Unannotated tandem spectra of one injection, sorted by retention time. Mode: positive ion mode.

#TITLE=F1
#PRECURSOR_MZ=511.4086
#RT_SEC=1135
MZ	Relative
322.973	34
365.046	12
384.977	100
467.191	35
468.338	23
485.375	16
488.088	18
490.005	13
490.815	12
491.254	31
491.993	19
492.313	16
492.984	20
494.325	23
497.211	14
502.093	16
503.265	20
504.481	21

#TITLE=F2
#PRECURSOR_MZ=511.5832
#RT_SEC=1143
MZ	Relative
212.897	47
265.022	49
287.147	37
301.053	38
342.928	41
361.209	48
383.149	39
413.972	70
426.316	36
450.960	37
464.147	35
467.991	40
472.996	73
486.303	51
491.486	43
492.223	100
495.055	44
502.980	40

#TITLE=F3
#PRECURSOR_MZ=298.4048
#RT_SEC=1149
MZ	Relative
147.935	3
148.054	1
153.041	3
153.949	1
180.030	57
180.934	8
181.072	3
182.045	5
237.151	1
279.025	4
279.276	5
280.045	100
281.080	11

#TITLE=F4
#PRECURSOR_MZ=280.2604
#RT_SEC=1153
MZ	Relative
109.095	2
120.081	4
123.064	1
138.033	2
148.030	4
153.035	11
153.989	3
180.036	100
181.071	8
182.043	12
207.026	2
230.097	3
233.961	2
245.221	2
248.185	2
249.152	2
252.145	3
263.078	3

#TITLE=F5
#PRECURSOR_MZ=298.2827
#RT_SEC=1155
MZ	Relative
147.980	1
153.031	5
180.052	57
181.082	8
182.043	6
230.035	1
279.040	3
280.047	100
280.755	3
281.079	8

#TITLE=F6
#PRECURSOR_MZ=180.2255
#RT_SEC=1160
MZ	Relative
120.020	31
139.923	4
149.111	6
158.827	100
159.861	6
160.962	52
162.052	11
163.054	55
177.896	10

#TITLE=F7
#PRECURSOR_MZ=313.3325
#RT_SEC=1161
MZ	Relative
109.093	100
112.987	37
123.134	54
137.114	60
145.022	22
177.116	82
194.147	25
202.240	25
205.991	29
237.063	63
239.241	33
257.258	39
283.084	34
285.224	57
294.022	22
295.215	22
295.835	42
296.173	22

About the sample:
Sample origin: Fungi
Acquired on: amaZon X
Preparation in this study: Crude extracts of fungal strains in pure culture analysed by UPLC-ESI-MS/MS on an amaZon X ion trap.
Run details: material: crude extract of pure fungal culture; setting: root endosphere isolate; method: UPLC-ESI-MS/MS, amaZon X
Project: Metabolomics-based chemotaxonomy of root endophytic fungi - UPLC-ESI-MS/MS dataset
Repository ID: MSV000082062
